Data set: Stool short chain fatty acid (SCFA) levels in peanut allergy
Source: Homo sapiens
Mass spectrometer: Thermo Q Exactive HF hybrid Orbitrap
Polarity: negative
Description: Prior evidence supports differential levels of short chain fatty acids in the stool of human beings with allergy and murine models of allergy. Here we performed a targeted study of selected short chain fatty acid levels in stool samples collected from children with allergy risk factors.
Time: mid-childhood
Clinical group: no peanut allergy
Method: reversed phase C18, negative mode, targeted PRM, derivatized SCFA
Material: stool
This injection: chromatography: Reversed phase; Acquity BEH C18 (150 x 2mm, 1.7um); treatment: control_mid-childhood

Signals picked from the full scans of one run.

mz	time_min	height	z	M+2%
214.1441	5.09	7.3e3	-	-
199.0016	5.09	6.4e3	-	-
246.9230	5.10	8.5e3	-	-
312.9350	5.11	7.1e3	-	-
168.9475	5.11	7.0e3	-	-
233.9176	5.11	6.8e3	-	-
438.8736	5.11	1.2e4	-	-
308.1362	5.11	1.1e4	-	-
251.9015	5.11	7.2e3	-	-
218.9696	5.12	1.2e4	-	-
333.8772	5.12	7.7e3	-	-
417.9247	5.12	7.4e3	-	-
460.8566	5.12	6.9e3	-	-
271.9069	5.12	6.5e3	-	-
175.1157	5.12	1.2e4	-	-
217.1075	5.12	9.0e3	-	-
423.8429	5.12	6.8e3	-	-
247.8897	5.12	6.6e3	-	-
165.9296	5.13	8.2e3	-	-
168.9472	5.13	7.7e3	-	-
254.9053	5.13	7.5e3	-	-
367.9060	5.13	7.0e3	-	-
400.9091	5.13	7.0e3	-	-
273.0978	5.13	9.0e3	-	-
224.9026	5.13	7.0e3	-	-
375.8433	5.13	6.4e3	-	-
231.8707	5.14	7.3e3	-	-
237.9556	5.14	7.4e3	-	-
198.8846	5.14	7.2e3	-	-
355.8548	5.14	8.2e3	-	-
424.8180	5.14	8.0e3	-	-
174.9330	5.14	6.9e3	-	-
426.8481	5.14	6.4e3	-	-
341.9053	5.15	7.3e3	-	-
184.8888	5.15	7.0e3	-	-
461.0237	5.16	2.7e4	-	-
475.9880	5.16	2.6e4	-	-
377.0711	5.16	1.6e4	-	-
389.9404	5.16	1.2e4	-	-
207.9753	5.16	8.6e3	-	-
226.1100	5.16	8.2e3	-	-
162.9072	5.16	7.7e3	-	-
314.9237	5.16	7.5e3	-	-
273.9230	5.16	7.2e3	-	-
161.8930	5.16	6.5e3	-	-
397.9718	5.16	1.7e4	-	-
361.9667	5.16	1.5e4	-	-
391.0217	5.16	1.3e4	-	-
416.0435	5.16	1.1e4	-	-
235.8609	5.16	1.0e4	-	-
209.0118	5.16	7.3e3	-	-
187.9409	5.16	7.3e3	-	-
301.9341	5.16	7.0e3	-	-
213.0762	5.16	6.9e3	-	-
359.9690	5.17	2.3e4	-	-
226.9000	5.17	8.0e3	-	-
378.9955	5.17	6.8e3	-	-
362.9748	5.17	1.9e4	-	-
387.9433	5.17	1.7e4	-	-
367.0423	5.17	1.3e4	-	-
457.0118	5.17	1.2e4	-	-
217.9580	5.17	1.2e4	-	-
377.0586	5.17	1.1e4	-	-
383.0075	5.17	1.0e4	-	-
282.9494	5.17	9.8e3	-	-
381.0142	5.17	7.7e3	-	-
390.8917	5.17	7.7e3	-	-
161.0445	5.17	7.4e3	-	-
271.9069	5.17	7.2e3	-	-
462.8786	5.17	7.1e3	-	-
383.0371	5.18	1.7e4	-	-
450.9949	5.18	1.0e4	-	-
308.9116	5.18	8.8e3	-	-
173.9360	5.18	7.2e3	-	-
383.0276	5.18	1.0e4	-	-
164.8944	5.18	7.8e3	-	-
151.0389	5.18	7.6e3	-	-
282.9531	5.18	7.4e3	-	-
342.8245	5.19	9.8e3	-	-
198.9219	5.19	7.7e3	-	-
423.8428	5.19	7.6e3	-	-
168.8352	5.19	7.0e3	-	-
452.8715	5.19	7.0e3	-	-
420.2728	5.19	1.0e4	-	-
384.8746	5.19	9.2e3	-	-
269.9058	5.19	8.1e3	-	-
384.8621	5.20	9.5e3	-	-
243.9173	5.20	7.3e3	-	-
247.8897	5.20	7.1e3	-	-
324.9422	5.20	6.8e3	-	-
176.8163	5.20	1.2e4	-	-
239.8961	5.20	9.7e3	-	-
168.9476	5.20	7.8e3	-	-
204.9659	5.20	7.7e3	-	-
375.8434	5.20	6.9e3	-	-
208.9824	5.20	6.9e3	-	-
199.0016	5.20	6.7e3	-	-
169.8326	5.21	1.2e4	-	-
463.8956	5.21	1.0e4	-	-
159.9808	5.21	9.6e3	-	-
203.0917	5.21	9.3e3	-	-
237.9556	5.21	7.8e3	-	-
284.9061	5.21	7.7e3	-	-
213.0373	5.21	7.6e3	-	-
242.8746	5.21	7.4e3	-	-
274.9600	5.21	6.7e3	-	-
155.8730	5.21	1.1e4	-	-
400.9091	5.21	7.9e3	-	-
252.8831	5.21	7.1e3	-	-
199.8042	5.21	6.5e3	-	-
321.9422	5.22	7.7e3	-	-
231.8707	5.22	6.6e3	-	-
301.0748	5.22	8.3e3	-	-
168.8352	5.22	7.9e3	-	-
251.0781	5.23	8.9e3	-	-
284.9157	5.23	7.9e3	-	-
214.8832	5.23	6.5e3	-	-
168.9474	5.23	6.4e3	-	-
196.8938	5.23	9.2e3	-	-
417.9247	5.23	6.9e3	-	-
384.8933	5.23	1.0e4	-	-
319.8889	5.23	7.5e3	-	-
373.9049	5.23	7.4e3	-	-
312.8753	5.23	6.8e3	-	-
220.9233	5.24	1.0e4	-	-
216.8885	5.24	9.5e3	-	-
214.9698	5.24	7.4e3	-	-
387.8759	5.24	7.2e3	-	-
164.8945	5.24	7.0e3	-	-
180.9302	5.24	1.1e4	-	-
164.0455	5.25	1.0e4	-	-
375.8433	5.25	8.3e3	-	-
186.9114	5.25	8.1e3	-	-
469.9126	5.25	7.5e3	-	-
187.9409	5.25	6.7e3	-	-
237.9556	5.26	7.4e3	-	-
360.1047	5.26	2.7e4	-	-
350.8581	5.26	7.0e3	-	-
314.8733	5.26	6.8e3	-	-
199.0968	5.26	6.6e3	-	-
464.8687	5.27	9.4e3	-	-
173.0446	5.27	7.8e3	-	-
238.8802	5.27	7.3e3	-	-
297.1526	5.27	6.8e3	-	-
332.9158	5.27	6.7e3	-	-
307.1046	5.27	1.0e4	-	-
219.8448	5.27	8.5e3	-	-
250.9152	5.27	8.4e3	-	-
257.1027	5.27	8.0e3	-	-
163.9403	5.27	7.8e3	-	-
259.9091	5.27	7.7e3	-	-
164.8351	5.27	6.8e3	-	-
233.9176	5.27	6.6e3	-	-
392.0862	5.28	1.7e4	-	-
392.0770	5.28	9.0e3	-	-
165.9296	5.28	8.7e3	-	-
161.8930	5.28	8.2e3	-	-
174.9330	5.28	6.8e3	-	-
247.8897	5.28	6.6e3	-	-
221.8418	5.28	6.5e3	-	-
430.0839	5.28	2.2e4	-	-
398.0732	5.28	1.4e4	-	-
242.8870	5.28	7.2e3	-	-
184.8888	5.28	7.1e3	-	-
214.1442	5.28	6.7e3	-	-
273.1342	5.28	6.4e3	-	-
439.0317	5.29	9.4e3	-	-
159.1015	5.29	8.6e3	-	-
306.8772	5.29	8.5e3	-	-
234.1576	5.29	8.3e3	-	-
424.0673	5.29	8.3e3	-	-
231.0869	5.29	7.1e3	-	-
350.9234	5.30	8.7e3	-	-
390.8918	5.30	7.2e3	-	-
200.9973	5.30	7.1e3	-	-
462.8787	5.30	7.9e3	-	-
246.9230	5.30	7.7e3	-	-
385.8796	5.31	1.2e4	-	-
333.9149	5.31	7.9e3	-	-
362.8755	5.31	1.1e4	-	-
367.9062	5.31	7.4e3	-	-
239.8961	5.31	6.4e3	-	-
355.8548	5.32	1.0e4	-	-
411.8933	5.32	9.7e3	-	-
470.8858	5.32	8.5e3	-	-
469.9126	5.32	7.5e3	-	-
420.2727	5.32	2.9e4	-	-
208.9162	5.32	7.2e3	-	-
163.0390	5.32	7.0e3	-	-
356.8303	5.32	7.6e3	-	-
332.9158	5.32	7.2e3	-	-
187.0603	5.33	9.4e3	-	-
350.8581	5.33	8.5e3	-	-
202.9602	5.33	8.3e3	-	-
200.0096	5.33	6.4e3	-	-
352.9118	5.33	6.4e3	-	-
244.9473	5.34	1.5e4	-	-
239.9346	5.34	9.5e3	-	-
321.9421	5.34	7.8e3	-	-
152.9243	5.34	6.5e3	-	-
319.8887	5.34	7.9e3	-	-
198.9219	5.34	6.8e3	-	-
284.9243	5.35	1.4e4	-	-
210.9829	5.35	9.7e3	-	-
424.9113	5.35	7.9e3	-	-
224.9025	5.35	6.7e3	-	-
304.0894	5.36	1.4e4	-	-
312.8753	5.36	8.5e3	-	-
168.9477	5.36	7.4e3	-	-
295.8814	5.36	9.9e3	-	-
464.8687	5.36	8.1e3	-	-
333.8770	5.36	7.3e3	-	-
301.0705	5.36	7.1e3	-	-
282.9532	5.36	6.6e3	-	-
258.8917	5.37	7.8e3	-	-
373.9048	5.37	7.5e3	-	-
328.0895	5.37	1.4e4	-	-
209.0118	5.37	6.9e3	-	-
251.9015	5.37	6.7e3	-	-
426.8479	5.37	6.5e3	-	-
174.0010	5.37	8.9e3	-	-
313.8803	5.37	7.4e3	-	-
195.0630	5.38	6.9e3	-	-
237.9556	5.39	7.5e3	-	-
173.0446	5.39	6.9e3	-	-
375.8434	5.39	6.7e3	-	-
320.8906	5.39	6.5e3	-	-
265.9102	5.39	9.3e3	-	-
387.8758	5.39	7.2e3	-	-
273.9231	5.39	6.5e3	-	-
196.9211	5.40	6.7e3	-	-
201.9053	5.40	7.6e3	-	-
239.8960	5.40	7.1e3	-	-
231.0869	5.40	7.9e3	-	-
324.9422	5.40	7.7e3	-	-
187.8879	5.41	9.2e3	-	-
180.9286	5.41	1.1e4	-	-
314.9237	5.41	8.9e3	-	-
384.8747	5.41	8.9e3	-	-
464.8688	5.41	8.1e3	-	-
366.9304	5.41	7.3e3	-	-
220.8705	5.41	7.1e3	-	-
187.9409	5.41	7.0e3	-	-
299.8504	5.41	6.9e3	-	-
226.8998	5.41	6.8e3	-	-
256.9203	5.41	6.7e3	-	-
460.8567	5.41	6.7e3	-	-
384.8622	5.42	9.5e3	-	-
183.9136	5.42	8.3e3	-	-
247.8897	5.42	7.6e3	-	-
255.9504	5.42	7.3e3	-	-
240.8865	5.42	7.2e3	-	-
161.0445	5.42	6.8e3	-	-
215.0667	5.42	7.9e3	-	-
306.8584	5.42	7.7e3	-	-
433.8364	5.42	7.6e3	-	-
250.9152	5.42	7.2e3	-	-
246.9230	5.42	6.7e3	-	-
166.9602	5.42	6.5e3	-	-
187.9105	5.43	6.9e3	-	-
199.0017	5.44	8.6e3	-	-
207.0114	5.45	2.1e4	-	-
174.9969	5.45	1.7e4	-	-
400.9091	5.45	9.0e3	-	-
319.8889	5.45	8.5e3	-	-
462.8785	5.45	7.2e3	-	-
301.9054	5.45	6.4e3	-	-
373.9048	5.45	6.5e3	-	-
369.8606	5.46	8.0e3	-	-
430.9280	5.46	8.5e3	-	-
285.0977	5.46	6.4e3	-	-
320.9579	5.47	2.1e4	-	-
360.0424	5.47	1.4e4	-	-
225.0639	5.47	1.4e4	-	-
338.0604	5.47	1.1e4	-	-
151.0389	5.47	8.0e3	-	-
424.8179	5.47	6.9e3	-	-
258.8917	5.47	6.9e3	-	-
187.9409	5.47	6.4e3	-	-
322.9556	5.47	1.4e4	-	-
354.0253	5.47	1.1e4	-	-
388.8737	5.47	8.1e3	-	-
282.0260	5.47	7.5e3	-	-
174.9331	5.47	6.4e3	-	-
357.1051	5.48	1.3e4	-	-
368.9898	5.48	1.0e4	-	-
226.1100	5.48	7.0e3	-	-
322.0442	5.48	1.0e4	-	-
362.0969	5.48	8.4e3	-	-
257.0486	5.48	7.3e3	-	-
312.9350	5.49	8.1e3	-	-
417.9249	5.49	7.6e3	-	-
324.9421	5.49	7.1e3	-	-
330.0860	5.49	7.5e3	-	-
261.8506	5.49	7.2e3	-	-
398.8861	5.49	6.4e3	-	-
179.9971	5.49	1.7e4	-	-
356.9237	5.50	1.1e4	-	-
216.9088	5.50	7.4e3	-	-
373.9048	5.50	6.6e3	-	-
259.9090	5.50	7.2e3	-	-
245.8926	5.50	6.9e3	-	-
217.0711	5.50	6.9e3	-	-
171.0189	5.51	7.2e3	-	-
178.0249	5.51	1.4e4	-	-
220.9233	5.51	8.2e3	-	-
196.8938	5.51	7.6e3	-	-
356.8304	5.51	6.8e3	-	-
174.9962	5.52	1.8e4	-	-
165.9296	5.52	1.0e4	-	-
254.9053	5.52	1.0e4	-	-
195.0630	5.52	8.3e3	-	-
174.9153	5.52	8.3e3	-	-
469.9126	5.52	8.2e3	-	-
384.8621	5.52	7.2e3	-	-
238.8802	5.52	6.7e3	-	-
306.9030	5.52	1.5e4	-	-
324.9636	5.52	8.5e3	-	-
213.8725	5.52	7.7e3	-	-
226.9001	5.52	6.8e3	-	-
304.9061	5.53	2.5e4	-	-
294.0341	5.53	1.5e4	-	-
277.9396	5.53	1.3e4	-	-
280.9269	5.53	1.0e4	-	-
180.9302	5.53	8.8e3	-	-
209.9183	5.53	7.6e3	-	-
295.0253	5.53	6.7e3	-	-
184.8887	5.53	6.4e3	-	-
179.0326	5.53	8.1e3	-	-
233.9176	5.53	7.1e3	-	-
228.9630	5.53	1.7e4	-	-
279.9374	5.53	7.4e3	-	-
312.8754	5.53	6.8e3	-	-
159.9808	5.53	6.6e3	-	-
278.0180	5.54	1.1e4	-	-
392.9512	5.54	1.0e4	-	-
168.9477	5.54	7.2e3	-	-
405.8764	5.54	6.7e3	-	-
198.8844	5.54	6.6e3	-	-
181.0152	5.55	1.1e4	-	-
199.0967	5.55	9.9e3	-	-
291.8647	5.55	7.7e3	-	-
316.0161	5.55	7.5e3	-	-
341.9054	5.55	6.9e3	-	-
213.0762	5.55	6.6e3	-	-
183.9135	5.55	6.5e3	-	-
390.8917	5.55	6.5e3	-	-
320.8906	5.55	8.2e3	-	-
385.9387	5.55	8.1e3	-	-
350.9235	5.55	7.8e3	-	-
271.9069	5.55	6.9e3	-	-
181.0375	5.56	2.7e4	-	-
470.8858	5.56	9.2e3	-	-
464.8688	5.56	9.1e3	-	-
219.8448	5.56	7.1e3	-	-
314.9349	5.56	1.5e4	-	-
355.8549	5.56	8.9e3	-	-
321.9422	5.56	6.8e3	-	-
301.0788	5.57	1.6e4	-	-
173.0446	5.57	6.6e3	-	-
314.0992	5.58	2.0e4	-	-
360.1047	5.58	1.2e4	-	-
350.0758	5.58	9.0e3	-	-
400.9091	5.58	8.8e3	-	-
222.9188	5.58	8.6e3	-	-
314.9237	5.58	8.5e3	-	-
213.0373	5.58	8.3e3	-	-
209.0118	5.58	7.2e3	-	-
377.8572	5.58	7.0e3	-	-
391.8965	5.58	1.0e4	-	-
387.8758	5.58	8.6e3	-	-
273.9231	5.58	7.8e3	-	-
158.8918	5.58	7.3e3	-	-
168.9466	5.58	6.7e3	-	-
252.0622	5.58	2.3e4	-	-
194.9879	5.58	7.4e3	-	-
200.0096	5.58	6.4e3	-	-
160.9143	5.59	1.9e4	-	-
384.8933	5.59	9.5e3	-	-
274.0598	5.59	9.3e3	-	-
332.9158	5.59	8.4e3	-	-
368.9190	5.59	7.1e3	-	-
433.8364	5.59	6.7e3	-	-
201.0760	5.59	1.2e4	-	-
169.8327	5.59	8.7e3	-	-
267.9235	5.59	8.4e3	-	-
194.9362	5.59	7.9e3	-	-
366.9302	5.60	6.6e3	-	-
284.9061	5.61	7.3e3	-	-
345.8639	5.61	8.0e3	-	-
231.0869	5.61	7.6e3	-	-
319.8887	5.62	7.5e3	-	-
177.9046	5.62	9.0e3	-	-
162.9072	5.62	6.8e3	-	-
377.8572	5.62	6.8e3	-	-
285.0978	5.62	6.4e3	-	-
313.8802	5.63	7.2e3	-	-
187.8879	5.63	7.0e3	-	-
203.8436	5.63	6.9e3	-	-
187.9410	5.63	6.7e3	-	-
